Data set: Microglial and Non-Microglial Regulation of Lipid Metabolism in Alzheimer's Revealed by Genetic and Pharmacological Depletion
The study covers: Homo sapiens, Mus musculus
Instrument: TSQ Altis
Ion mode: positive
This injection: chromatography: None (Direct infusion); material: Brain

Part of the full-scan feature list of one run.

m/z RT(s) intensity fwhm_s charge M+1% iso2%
517.3 43 5.4e5 20 - - -
830.2 43 4.8e5 7 - - -
879.5 43 4.2e5 23 - - -
777.5 43 8.2e5 8 - - -
810.3 43 5.8e5 8 - - -
848.7 43 5.7e5 4 - - -
786.1 43 5.1e5 4 - - -
801.4 43 4.8e5 3 - - -
630.6 43 4.5e5 7 - - -
981.6 43 4.4e5 10 - - -
727.3 43 4.3e5 3 - - -
613.8 43 4.3e5 7 - - -
629.0 43 4.1e5 20 - - -
960.5 43 3.5e5 9 - - -
985.6 43 3.5e5 267 - - -
597.7 43 3.2e5 3 - - -
551.3 44 5.4e5 12 - - -
731.4 44 4.5e5 19 - - -
601.6 44 4.0e5 4 - - -
514.3 44 3.8e5 36 - - -
576.8 44 3.8e5 9 - - -
531.0 44 3.7e5 3 - - -
663.4 44 3.6e5 6 - - -
582.1 44 3.4e5 13 - - -
734.1 44 4.8e5 7 - - -
636.0 44 4.6e5 5 - - -
604.8 44 3.9e5 2 - - -
617.8 44 3.7e5 5 - - -
619.8 44 3.2e5 11 - - -
592.9 45 7.6e5 11 - - -
594.2 45 6.7e5 19 - - -
835.9 45 4.3e5 10 - - -
938.5 45 4.0e5 10 - - -
994.6 45 3.8e5 267 1 95 -
610.2 45 3.4e5 7 - - -
954.1 45 3.4e5 7 - - -
754.0 45 6.0e5 4 - - -
647.0 45 5.3e5 7 1 65 -
616.5 45 4.6e5 9 - - -
975.0 45 3.8e5 9 - - -
563.8 45 3.6e5 8 - - -
602.5 45 3.5e5 5 - - -
637.0 46 5.6e5 3 - - -
588.4 46 4.5e5 20 - - -
640.6 46 4.1e5 13 - - -
731.0 46 3.8e5 8 - - -
722.0 46 3.5e5 5 - - -
956.8 46 3.3e5 11 1 94 -
872.9 46 3.1e5 6 - - -
805.8 46 4.5e5 5 - - -
804.9 46 4.5e5 3 - - -
542.8 46 3.9e5 7 - - -
958.8 46 3.8e5 11 - - -
569.5 46 3.6e5 3 - - -
638.6 46 3.4e5 7 - - -
950.0 46 3.2e5 5 - - -
595.2 47 1.5e6 29 - - -
593.3 47 9.5e5 15 - - -
918.7 47 4.9e5 9 1 78 -
633.9 47 4.1e5 6 - - -
616.1 47 3.8e5 10 - - -
908.9 47 3.7e5 7 - - -
952.5 47 3.7e5 9 - - -
663.9 47 3.3e5 18 - - -
970.5 47 3.1e5 15 - - -
550.3 47 6.9e5 12 - - -
853.5 47 6.6e5 21 - - -
852.4 47 5.3e5 267 - - -
554.2 47 4.8e5 19 - - -
880.7 47 4.4e5 25 - - -
579.0 47 4.3e5 17 - - -
673.9 47 4.1e5 8 - - -
927.5 47 4.0e5 22 - - -
968.5 47 3.7e5 263 - - -
956.4 47 3.6e5 263 1 96 -
955.0 47 3.4e5 7 - - -
980.5 47 3.4e5 281 - - -
917.8 47 3.2e5 12 - - -
935.9 47 3.1e5 3 - - -
569.3 48 5.4e5 17 - - -
583.2 48 5.3e5 18 - - -
747.4 48 4.9e5 267 - - -
830.5 48 4.9e5 261 - - -
732.5 48 4.5e5 17 - - -
534.8 48 4.2e5 5 - - -
856.3 48 4.1e5 12 - - -
967.9 48 3.7e5 5 1 77 -
913.9 48 3.7e5 4 - - -
873.9 48 3.4e5 15 - - -
921.1 48 3.1e5 4 - - -
778.6 48 5.9e5 259 - - -
674.4 48 4.8e5 3 - - -
996.6 48 4.6e5 23 1 88 -
658.3 48 4.0e5 4 - - -
665.0 48 3.7e5 15 - - -
690.3 48 3.7e5 24 - - -
890.3 48 3.6e5 268 - - -
975.9 48 3.5e5 4 - - -
610.7 48 3.2e5 7 - - -
864.0 48 3.1e5 9 - - -
887.4 48 3.1e5 6 - - -
810.6 49 1.1e6 2 1 75 -
551.0 49 5.2e5 4 - - -
832.1 49 4.5e5 3 - - -
503.2 49 4.4e5 23 - - -
535.4 49 4.4e5 8 - - -
878.5 49 3.9e5 268 - - -
911.1 49 3.8e5 7 - - -
989.7 49 3.7e5 15 1 95 -
709.0 49 3.7e5 4 - - -
628.4 49 3.5e5 6 - - -
689.0 49 3.5e5 9 - - -
942.3 49 3.1e5 4 - - -
621.2 49 6.6e5 9 - - -
624.9 49 4.8e5 7 - - -
620.3 49 4.8e5 13 - - -
555.1 49 4.7e5 12 - - -
643.9 49 4.5e5 6 - - -
879.7 49 4.5e5 256 - - -
602.9 49 4.4e5 4 - - -
926.6 49 3.5e5 257 - - -
546.3 50 8.6e5 5 - - -
549.2 50 8.3e5 16 - - -
692.1 50 6.0e5 5 - - -
985.9 50 4.5e5 5 1 66 -
915.5 50 4.5e5 264 - - -
727.2 50 4.4e5 3 - - -
943.9 50 4.3e5 3 - - -
675.1 50 4.1e5 11 - - -
719.5 50 3.9e5 24 - - -
749.0 50 3.8e5 3 - - -
581.1 50 3.6e5 25 - - -
568.0 50 3.5e5 4 - - -
909.9 50 3.4e5 16 - - -
642.1 50 3.4e5 5 - - -
612.1 50 3.1e5 267 - - -
644.7 50 4.9e5 8 - - -
557.4 50 4.4e5 18 - - -
516.2 50 4.4e5 14 - - -
899.8 50 3.9e5 6 - - -
584.3 50 3.7e5 9 - - -
717.1 50 3.6e5 13 - - -
991.2 50 3.4e5 8 1 77 -
887.8 50 3.3e5 9 - - -
675.7 50 3.2e5 6 - - -
533.8 50 3.1e5 9 - - -
573.4 51 7.2e5 29 - - -
519.1 51 5.5e5 14 - - -
772.5 51 5.3e5 259 - - -
870.4 51 4.9e5 8 - - -
617.0 51 4.6e5 5 - - -
827.3 51 3.7e5 5 - - -
997.1 51 3.2e5 4 - - -
561.9 51 5.1e5 5 - - -
552.4 51 4.0e5 16 - - -
689.7 51 3.5e5 20 - - -
888.5 52 4.9e5 8 - - -
615.1 52 4.7e5 10 - - -
913.5 52 4.3e5 11 1 82 -
732.1 52 3.6e5 9 1 72 -
719.7 52 3.6e5 8 - - -
705.1 52 3.5e5 5 - - -
587.0 52 5.3e5 15 1 54 -
650.4 52 5.1e5 279 - - -
745.2 52 4.7e5 15 - - -
843.4 52 4.6e5 12 - - -
874.5 52 4.4e5 14 - - -
938.3 52 4.4e5 266 - - -
845.6 52 4.3e5 262 - - -
719.0 52 4.0e5 10 - - -
940.4 52 3.7e5 268 - - -
706.0 52 3.7e5 6 - - -
929.0 52 3.7e5 11 - - -
627.0 52 3.7e5 6 - - -
893.7 52 3.6e5 4 - - -
610.3 52 3.5e5 8 - - -
958.4 52 3.3e5 10 - - -
925.4 52 3.2e5 25 - - -
520.7 52 3.1e5 5 - - -
535.1 53 5.4e5 17 - - -
612.9 53 5.0e5 4 - - -
884.6 53 4.1e5 267 1 68 -
586.1 53 3.9e5 12 - - -
720.4 53 3.8e5 267 - - -
988.5 53 3.7e5 21 - - -
717.9 53 3.7e5 4 - - -
969.5 53 3.5e5 257 - - -
955.7 53 3.4e5 275 - - -
938.8 53 3.3e5 266 - - -
929.7 53 3.9e6 2 - - -
724.2 53 7.7e5 10 - - -
928.6 53 7.3e5 257 - - -
848.1 53 6.8e5 6 - - -
841.4 53 5.7e5 7 - - -
564.2 53 5.0e5 14 - - -
574.3 53 4.5e5 29 - - -
582.9 53 4.5e5 17 - - -
647.7 53 4.3e5 4 - - -
921.5 53 4.2e5 269 - - -
785.4 53 4.1e5 8 - - -
716.6 53 4.0e5 269 - - -
520.2 53 3.9e5 23 - - -
540.3 53 3.8e5 35 - - -
592.4 53 3.7e5 5 - - -
542.0 53 3.6e5 18 - - -
906.1 53 3.5e5 3 - - -
829.9 53 3.5e5 10 - - -
936.1 53 3.3e5 255 - - -
979.5 53 3.3e5 251 - - -
667.9 53 3.2e5 4 - - -
725.5 54 1.0e6 4 - - -
726.6 54 7.8e5 253 - - -
538.3 54 7.2e5 16 - - -
537.3 54 6.7e5 9 - - -
609.2 54 5.1e5 23 - - -
510.7 54 4.7e5 13 - - -
731.0 54 4.6e5 5 - - -
629.1 54 4.4e5 8 - - -
687.3 54 4.1e5 6 - - -
995.4 54 3.4e5 255 - - -
631.7 54 1.1e6 3 - - -
838.5 54 6.5e5 270 - - -
550.9 54 5.9e5 8 - - -
810.2 54 5.8e5 9 - - -
589.5 54 5.2e5 10 - - -
642.9 54 4.7e5 7 - - -
990.5 54 4.0e5 261 - - -
837.5 54 4.0e5 298 - - -
662.1 54 3.9e5 5 - - -
899.4 54 3.6e5 8 - - -
576.8 54 3.5e5 7 - - -
558.3 54 3.5e5 14 - - -
865.9 54 3.4e5 6 - - -
989.4 54 3.4e5 10 - - -
753.6 55 7.4e5 251 - - -
934.7 55 5.1e5 250 1 61 -
986.5 55 4.1e5 250 - - -
572.3 55 4.1e5 18 - - -
626.3 55 3.9e5 12 - - -
581.4 55 3.8e5 6 - - -
977.5 55 3.7e5 253 1 79 -
924.4 55 3.5e5 25 - - -
974.5 55 3.4e5 6 - - -
628.1 55 3.4e5 8 - - -
970.8 55 3.2e5 260 - - -
892.4 55 3.2e5 5 - - -
898.9 55 3.2e5 8 - - -
906.8 55 3.2e5 7 - - -
534.2 55 3.1e5 25 - - -
749.5 55 9.8e5 2 - - -
512.2 55 9.7e5 30 - - -
750.4 55 7.8e5 267 - - -
752.5 55 7.8e5 262 - - -
748.5 55 6.8e5 254 - - -
604.3 55 5.6e5 257 - - -
894.5 55 4.1e5 250 - - -
586.3 55 3.9e5 6 - - -
718.5 55 3.7e5 18 - - -
954.4 55 3.6e5 253 - - -
677.8 55 3.3e5 6 - - -
508.5 55 3.3e5 6 - - -
989.8 55 3.2e5 260 - - -
583.8 55 3.2e5 7 - - -
673.0 56 8.4e5 7 - - -
615.8 56 5.2e5 5 - - -
728.2 56 4.9e5 6 - - -
527.7 56 4.2e5 9 - - -
544.3 56 4.1e5 7 - - -
621.6 56 4.0e5 7 - - -
933.6 56 3.8e5 253 - - -
864.6 56 3.8e5 264 - - -
870.0 56 3.7e5 5 - - -
542.4 56 3.5e5 6 - - -
971.9 56 3.5e5 6 - - -
690.4 56 3.3e5 311 - - -
676.1 56 3.3e5 247 - - -
994.2 56 3.3e5 4 - - -
911.2 56 3.1e5 5 - - -
561.2 56 5.4e5 27 - - -
556.2 56 5.0e5 14 - - -
670.7 56 5.0e5 4 - - -
511.2 56 4.9e5 28 - - -
591.3 56 4.8e5 20 - - -
860.4 56 4.7e5 259 - - -
663.5 56 4.3e5 3 - - -
541.1 56 4.2e5 31 - - -
822.3 56 4.2e5 4 - - -
710.0 56 4.1e5 255 - - -
951.0 56 4.1e5 252 - - -
914.3 56 3.8e5 252 - - -
577.4 56 3.8e5 8 - - -
639.8 56 3.8e5 247 - - -
750.9 56 3.6e5 9 - - -
779.5 57 6.9e5 281 - - -
599.0 57 6.6e5 7 - - -
587.5 57 5.4e5 13 - - -
546.4 57 5.4e5 9 - - -
600.5 57 5.2e5 4 - - -
868.4 57 4.8e5 247 - - -
555.4 57 3.9e5 10 - - -
843.9 57 3.9e5 247 - - -
612.8 57 3.8e5 257 - - -
942.7 57 3.8e5 260 - - -
949.6 57 3.5e5 253 - - -
580.9 57 3.2e5 5 - - -
892.7 57 3.2e5 252 - - -
873.0 57 3.2e5 8 - - -
840.5 57 1.9e6 245 - - -
501.3 57 9.3e5 30 - - -
839.5 57 7.0e5 253 - - -
625.2 57 5.9e5 301 - - -
803.8 57 5.7e5 3 - - -
699.2 57 5.7e5 5 - - -
856.6 57 5.0e5 260 1 81 -
527.1 57 4.8e5 8 - - -
557.0 57 4.7e5 22 - - -
531.2 57 4.6e5 9 - - -
823.3 57 4.4e5 253 - - -
745.6 57 4.4e5 7 - - -
747.9 57 4.4e5 252 - - -
664.1 57 4.0e5 244 - - -
786.0 57 3.9e5 245 - - -
877.4 57 3.5e5 275 - - -
920.0 57 3.4e5 6 1 85 -
560.2 57 3.2e5 6 - - -
505.2 58 7.6e5 19 - - -
513.2 58 6.7e5 7 - - -
846.5 58 5.0e5 255 - - -
640.3 58 4.9e5 253 - - -
902.6 58 4.8e5 258 1 87 -
569.0 58 4.8e5 7 - - -
749.1 58 4.5e5 7 - - -
598.1 58 4.5e5 15 - - -
880.5 58 4.5e5 257 - - -
909.4 58 4.2e5 265 - - -
663.0 58 4.0e5 270 - - -
837.0 58 3.9e5 4 - - -
862.5 58 3.7e5 267 - - -
893.5 58 3.7e5 245 - - -
941.5 58 3.5e5 38 - - -
992.9 58 3.3e5 6 1 76 -
521.7 58 3.1e5 4 - - -
964.7 58 3.1e5 255 - - -
684.1 58 3.1e5 4 - - -
553.2 58 8.6e5 29 1 53 -
566.2 58 7.8e5 15 - - -
966.5 58 7.4e5 8 - - -
596.3 58 7.3e5 21 - - -
567.3 58 6.6e5 8 - - -
820.6 58 6.6e5 262 - - -
601.1 58 5.6e5 3 - - -
755.9 58 4.9e5 246 - - -
568.4 58 4.7e5 37 - - -
619.7 58 4.5e5 257 - - -
838.9 58 4.2e5 3 - - -
831.4 58 4.0e5 253 - - -
736.1 58 4.0e5 7 - - -
885.6 58 4.0e5 261 1 80 -
904.6 58 3.9e5 245 - - -
823.6 58 3.9e5 7 - - -
882.0 58 3.9e5 254 - - -
819.3 58 3.8e5 5 - - -
861.6 58 3.7e5 249 - - -
882.5 58 3.6e5 250 - - -
906.5 58 3.3e5 247 - - -
960.6 58 3.2e5 260 - - -
583.5 58 3.2e5 5 - - -
898.8 58 3.1e5 254 - - -
920.5 58 3.1e5 269 - - -
919.0 58 3.1e5 245 - - -
547.4 59 1.0e6 3 - - -
869.5 59 6.2e5 246 1 67 -
753.1 59 5.1e5 256 - - -
551.4 59 4.8e5 11 - - -
773.5 59 4.7e5 289 - - -
961.5 59 4.4e5 265 - - -
916.6 59 4.0e5 286 - - -
951.5 59 3.9e5 251 - - -
958.7 59 3.9e5 270 - - -
654.6 59 3.7e5 261 - - -
718.9 59 3.7e5 244 - - -
973.7 59 3.6e5 262 1 81 -
984.7 59 3.2e5 258 - - -
975.8 59 3.1e5 250 - - -
746.1 59 5.4e5 244 - - -
590.3 59 4.4e5 7 - - -
731.7 59 4.2e5 254 - - -
667.3 59 4.2e5 264 - - -
876.5 59 4.0e5 259 - - -
922.5 59 3.7e5 256 - - -
555.8 59 3.6e5 3 - - -
622.8 59 3.5e5 267 - - -
863.4 59 3.4e5 261 - - -
873.5 59 3.3e5 266 - - -
984.3 59 3.1e5 10 - - -
896.5 60 5.5e5 250 - - -
752.2 60 5.5e5 247 - - -
808.2 60 5.5e5 243 - - -
895.5 60 5.3e5 259 - - -
897.5 60 5.1e5 251 - - -
